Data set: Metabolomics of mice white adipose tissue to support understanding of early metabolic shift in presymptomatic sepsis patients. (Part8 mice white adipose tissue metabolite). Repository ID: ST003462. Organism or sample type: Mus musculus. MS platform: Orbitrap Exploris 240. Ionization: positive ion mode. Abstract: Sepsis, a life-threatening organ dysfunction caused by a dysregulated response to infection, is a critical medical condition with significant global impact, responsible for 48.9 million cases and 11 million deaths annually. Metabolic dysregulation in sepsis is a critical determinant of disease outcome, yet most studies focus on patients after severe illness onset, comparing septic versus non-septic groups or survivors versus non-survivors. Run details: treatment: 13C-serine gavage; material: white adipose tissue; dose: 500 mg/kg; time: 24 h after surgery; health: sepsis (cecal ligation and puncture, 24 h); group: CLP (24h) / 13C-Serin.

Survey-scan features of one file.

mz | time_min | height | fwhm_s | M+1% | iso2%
661.312 | 9.21 | 8.1e4 | 7 | - | -
746.456 | 9.22 | 1.8e5 | 9 | - | -
476.307 | 9.22 | 8.3e4 | 5 | - | -
437.374 | 9.24 | 2.5e5 | 3 | - | -
214.217 | 9.24 | 1.8e5 | 7 | - | -
223.169 | 9.24 | 1.1e5 | 3 | - | -
267.195 | 9.24 | 1.1e5 | 36 | - | -
195.138 | 9.24 | 9.1e4 | 9 | - | -
279.232 | 9.25 | 3.3e5 | 5 | - | -
300.290 | 9.25 | 2.2e5 | 5 | - | -
226.217 | 9.25 | 1.6e5 | 4 | - | -
377.253 | 9.25 | 1.3e5 | 5 | - | -
225.148 | 9.25 | 9.1e4 | 9 | - | -
415.210 | 9.26 | 3.2e5 | 6 | - | -
306.264 | 9.26 | 2.9e5 | 5 | - | -
637.468 | 9.26 | 2.3e5 | 20 | - | -
337.216 | 9.26 | 1.4e5 | 4 | - | -
645.968 | 9.26 | 1.3e5 | 5 | - | -
168.919 | 9.26 | 1.3e5 | 29 | - | -
667.479 | 9.26 | 1.3e5 | 12 | - | -
225.132 | 9.26 | 9.6e4 | 32 | - | -
564.359 | 9.26 | 9.4e4 | 5 | - | -
574.449 | 9.27 | 5.1e5 | 3 | - | -
579.404 | 9.27 | 4.9e5 | 3 | - | -
95.085 | 9.27 | 4.9e5 | 5 | - | -
318.244 | 9.27 | 4.7e5 | 4 | - | -
109.101 | 9.27 | 3.6e5 | 7 | - | -
301.218 | 9.27 | 3.6e5 | 4 | - | -
372.347 | 9.27 | 3.5e5 | 3 | - | -
201.185 | 9.27 | 3.3e5 | 4 | - | -
323.200 | 9.27 | 3.0e5 | 5 | - | -
375.146 | 9.27 | 2.1e5 | 3 | - | -
317.248 | 9.27 | 1.9e5 | 3 | - | -
215.201 | 9.27 | 1.8e5 | 3 | - | -
315.234 | 9.27 | 1.8e5 | 3 | - | -
332.261 | 9.27 | 1.7e5 | 3 | - | -
117.091 | 9.27 | 1.3e5 | 35 | - | -
397.128 | 9.27 | 1.3e5 | 3 | - | -
179.107 | 9.27 | 1.0e5 | 16 | - | -
363.311 | 9.28 | 7.9e5 | 3 | 28 | -
310.238 | 9.28 | 6.8e5 | 4 | - | -
385.293 | 9.28 | 3.9e5 | 4 | - | -
237.148 | 9.28 | 2.4e5 | 4 | - | -
181.086 | 9.28 | 1.7e5 | 4 | - | -
115.039 | 9.28 | 1.5e5 | 29 | - | -
408.296 | 9.28 | 1.3e5 | 5 | - | -
288.922 | 9.28 | 1.0e5 | 33 | - | -
67.054 | 9.28 | 8.7e4 | 6 | - | -
191.179 | 9.29 | 9.2e5 | 4 | - | -
503.205 | 9.29 | 4.5e5 | 4 | - | -
233.190 | 9.29 | 3.7e5 | 3 | - | -
655.512 | 9.29 | 3.7e5 | 5 | 39 | -
392.287 | 9.29 | 8.2e4 | 13 | - | -
257.248 | 9.30 | 1.4e5 | 14 | - | -
239.237 | 9.31 | 1.0e5 | 3 | - | -
373.306 | 9.32 | 6.7e5 | 4 | 22 | -
295.226 | 9.32 | 1.1e5 | 5 | - | -
86.060 | 9.32 | 8.9e4 | 4 | - | -
637.970 | 9.33 | 2.2e5 | 15 | - | -
623.954 | 9.33 | 1.0e5 | 7 | - | -
645.466 | 9.34 | 1.3e5 | 10 | - | -
109.065 | 9.34 | 8.9e4 | 5 | - | -
429.319 | 9.36 | 6.2e5 | 4 | 24 | -
531.258 | 9.36 | 4.4e5 | 4 | - | -
407.336 | 9.36 | 1.6e5 | 3 | - | -
387.274 | 9.37 | 6.3e5 | 9 | 19 | -
438.379 | 9.37 | 1.6e5 | 16 | - | -
243.195 | 9.37 | 8.2e4 | 6 | - | -
355.284 | 9.38 | 2.2e5 | 5 | - | -
395.277 | 9.38 | 1.9e5 | 5 | - | -
247.227 | 9.39 | 5.3e5 | 5 | - | -
623.453 | 9.39 | 1.8e5 | 11 | - | -
190.077 | 9.39 | 8.9e4 | 7 | - | -
163.075 | 9.39 | 8.7e4 | 3 | - | -
366.865 | 9.39 | 7.5e4 | 6 | - | -
407.294 | 9.40 | 2.8e5 | 13 | - | -
253.216 | 9.40 | 2.3e5 | 7 | - | -
570.283 | 9.40 | 1.8e5 | 3 | - | -
285.279 | 9.40 | 1.6e5 | 11 | - | -
763.472 | 9.40 | 1.4e5 | 5 | - | -
402.338 | 9.41 | 8.1e5 | 10 | - | -
385.312 | 9.41 | 2.3e5 | 11 | - | -
421.309 | 9.41 | 1.8e5 | 13 | - | -
747.592 | 9.41 | 1.6e5 | 8 | - | -
443.241 | 9.41 | 1.5e5 | 6 | - | -
149.961 | 9.41 | 7.8e4 | 7 | - | -
405.285 | 9.42 | 7.9e5 | 5 | 24 | -
267.268 | 9.42 | 7.3e5 | 11 | 18 | -
288.217 | 9.42 | 2.4e5 | 4 | - | -
473.345 | 9.42 | 2.3e5 | 3 | - | -
459.240 | 9.42 | 2.2e5 | 7 | - | -
293.173 | 9.42 | 1.8e5 | 3 | - | -
408.296 | 9.42 | 1.6e5 | 8 | - | -
97.101 | 9.42 | 1.3e5 | 16 | - | -
481.222 | 9.42 | 1.2e5 | 7 | - | -
195.138 | 9.42 | 1.1e5 | 11 | - | -
425.304 | 9.42 | 1.1e5 | 6 | - | -
415.358 | 9.42 | 1.0e5 | 7 | - | -
294.920 | 9.42 | 9.3e4 | 8 | - | -
86.060 | 9.42 | 8.0e4 | 5 | - | -
